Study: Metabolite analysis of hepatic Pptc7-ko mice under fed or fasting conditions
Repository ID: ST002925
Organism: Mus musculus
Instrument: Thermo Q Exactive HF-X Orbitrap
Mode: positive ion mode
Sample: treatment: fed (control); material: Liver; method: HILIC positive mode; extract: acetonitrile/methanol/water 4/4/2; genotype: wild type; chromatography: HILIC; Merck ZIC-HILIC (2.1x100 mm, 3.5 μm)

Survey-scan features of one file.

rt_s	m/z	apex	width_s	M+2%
57	614.484	2.4e5	9	-
57	84.045	2.3e5	22	-
57	210.079	7.4e5	3	-
57	344.228	7.0e5	5	-
57	491.086	5.8e5	5	-
57	407.200	4.1e5	3	-
57	349.183	2.8e5	3	-
57	643.184	2.3e5	4	-
57	223.090	2.1e5	4	-
58	627.259	1.5e6	3	-
58	198.812	1.0e6	4	-
58	548.235	9.8e5	4	-
58	197.447	9.6e5	3	-
58	406.108	5.2e5	4	-
58	129.055	4.0e5	2	-
58	626.262	3.7e5	3	-
58	176.107	3.3e5	2	-
58	379.089	3.1e5	3	-
58	165.076	2.2e6	3	-
58	983.577	5.5e5	5	-
58	107.086	5.1e5	4	-
58	316.175	4.1e5	5	-
58	147.065	4.0e5	3	-
58	111.044	3.4e5	3	-
58	362.157	2.6e5	3	-
58	197.120	2.6e5	4	-
59	102.055	6.9e5	9	-
59	729.397	3.5e5	8	-
59	735.335	2.9e5	6	-
59	724.527	2.8e5	18	-
59	684.418	2.2e5	5	-
59	108.056	1.0e6	33	-
59	222.128	7.4e5	6	-
59	790.451	7.1e5	10	-
60	310.210	3.6e5	3	-
60	205.944	2.4e5	59	-
61	501.354	2.8e5	4	-
61	523.335	9.0e5	4	-
61	81.045	7.3e5	7	-
61	113.071	5.6e5	9	-
61	98.072	4.8e5	5	-
61	200.997	2.2e5	47	-
61	727.465	2.2e5	14	-
62	388.254	4.5e5	7	-
62	198.185	6.9e5	14	-
62	230.175	4.5e5	10	-
62	208.170	3.2e5	15	-
62	217.155	3.1e5	7	-
62	252.157	2.8e5	21	-
63	357.004	6.4e5	4	-
63	203.139	5.4e5	9	-
63	325.199	4.9e5	12	-
63	139.050	4.5e5	6	-
63	928.620	4.1e5	9	-
63	180.175	3.6e5	9	-
63	227.164	2.5e5	10	-
63	906.637	2.1e5	5	-
63	231.072	2.1e5	6	-
64	335.022	2.3e6	4	-
64	134.081	1.4e6	8	-
64	255.065	1.3e6	7	-
64	378.986	5.0e5	4	-
64	815.509	5.2e5	5	-
64	116.071	4.6e5	10	-
64	712.301	3.4e5	5	-
65	177.066	2.5e6	6	-
65	154.050	1.3e6	7	-
65	267.176	6.5e5	8	-
65	960.543	6.1e5	6	30
65	383.144	4.2e5	10	-
65	432.280	3.6e5	8	-
65	351.150	2.3e5	15	-
65	136.039	9.4e5	6	-
65	175.048	4.2e5	6	-
67	575.503	7.4e5	7	-
67	577.519	6.3e5	6	-
67	551.181	3.0e5	8	-
67	603.535	2.7e5	7	-
67	168.066	1.9e6	11	-
67	771.514	2.9e5	7	-
67	769.500	2.1e5	5	-
68	138.128	1.2e6	51	-
68	247.133	8.8e5	9	-
68	150.055	6.9e5	11	-
68	332.316	3.7e5	32	-
69	602.405	3.4e5	5	-
69	256.075	3.2e5	8	-
69	465.152	3.1e5	8	-
69	112.051	3.0e5	18	-
69	549.184	4.4e5	9	-
69	167.082	2.7e5	17	-
70	199.001	4.6e5	50	-
70	250.350	3.0e5	11	-
70	476.306	2.5e5	8	-
70	664.298	2.9e6	10	9
70	449.178	2.9e6	8	5
70	203.089	2.5e6	9	-
70	251.090	1.2e6	10	-
70	395.168	3.2e5	21	-
70	305.288	2.3e5	24	-
71	421.317	5.3e5	54	-
71	291.120	3.1e5	7	-
71	181.107	2.6e5	9	-
71	268.998	2.3e5	15	-
73	392.212	3.2e5	9	-
74	252.109	3.9e5	11	-
74	189.123	3.5e5	8	-
75	232.083	3.8e5	11	-
76	146.980	1.3e6	54	-
76	288.149	4.6e5	6	-
76	166.098	3.3e5	24	-
77	292.139	2.4e5	11	-
77	460.269	5.7e5	46	-
77	643.225	2.7e5	20	-
79	154.086	2.4e6	13	-
79	212.164	6.2e5	10	-
79	147.076	2.8e5	18	-
80	256.850	2.2e5	6	-
81	128.107	6.7e5	60	-
81	384.772	4.5e5	6	-
81	155.090	2.2e5	12	-
82	558.247	1.2e6	20	-
82	407.302	3.0e5	28	-
82	574.221	2.9e5	19	-
82	525.260	2.9e5	20	-
83	536.265	1.3e6	15	-
83	69.045	9.4e5	17	-
83	514.283	8.5e5	14	-
83	531.310	7.8e5	14	-
83	357.199	3.0e5	5	-
83	474.358	3.0e5	9	-
83	518.255	2.7e5	12	-
85	241.155	2.3e5	8	-
85	518.311	3.1e5	6	-
86	183.149	3.6e5	14	-
88	298.162	3.1e5	39	-
88	115.051	2.5e5	9	-
88	172.040	2.2e5	11	-
89	286.274	2.2e5	41	-
91	167.093	1.0e6	12	-
92	464.283	2.1e6	16	-
92	708.512	1.4e6	35	-
92	522.286	1.1e6	16	-
92	695.499	4.0e5	33	-
92	544.268	5.6e5	14	-
92	482.294	3.6e5	18	-
92	187.144	3.1e5	15	-
92	682.486	2.4e5	60	-
93	457.181	6.2e5	15	31
93	150.058	3.2e5	13	-
93	86.061	3.0e5	20	-
94	104.071	1.1e6	9	-
94	277.922	4.6e5	12	-
94	276.181	3.6e5	26	-
94	362.899	2.2e5	12	-
95	107.967	2.9e6	49	-
95	192.944	7.5e5	15	-
95	208.918	5.4e5	23	-
95	402.264	4.8e5	9	-
95	293.896	3.6e5	13	-
96	148.993	2.0e6	25	-
96	123.941	1.6e6	40	-
96	233.971	2.4e5	14	-
96	311.212	2.1e5	8	-
97	517.331	9.7e5	16	-
97	694.496	9.2e5	41	-
97	164.967	2.6e5	48	-
97	356.352	8.1e5	12	-
97	352.248	3.3e5	46	-
98	79.990	1.0e6	53	-
99	169.134	4.6e5	13	-
100	344.316	3.4e5	11	-
100	750.521	3.0e5	41	-
101	140.082	1.2e6	13	-
101	88.076	6.7e5	181	-
101	243.183	2.0e6	5	-
102	485.359	1.3e6	5	7
104	198.149	2.1e5	17	-
104	124.059	2.1e5	45	-
105	104.993	2.4e6	11	-
105	166.097	3.6e5	16	-
105	130.086	1.1e6	13	-
105	245.222	6.6e5	11	-
105	116.071	5.6e5	33	-
105	143.082	2.9e5	67	-
106	148.097	1.1e6	10	-
106	182.085	2.0e6	10	5
106	256.850	4.2e5	6	-
106	205.051	4.0e5	14	-
107	384.772	8.1e5	6	-
107	206.066	4.6e5	55	-
107	202.942	2.7e5	7	-
108	120.066	1.4e6	6	-
109	183.069	4.3e5	21	-
111	576.237	3.7e5	16	-
111	645.241	3.0e5	20	-
111	434.780	2.4e5	22	-
114	90.056	1.3e6	7	-
114	561.265	3.8e5	21	-
114	74.097	8.8e5	86	-
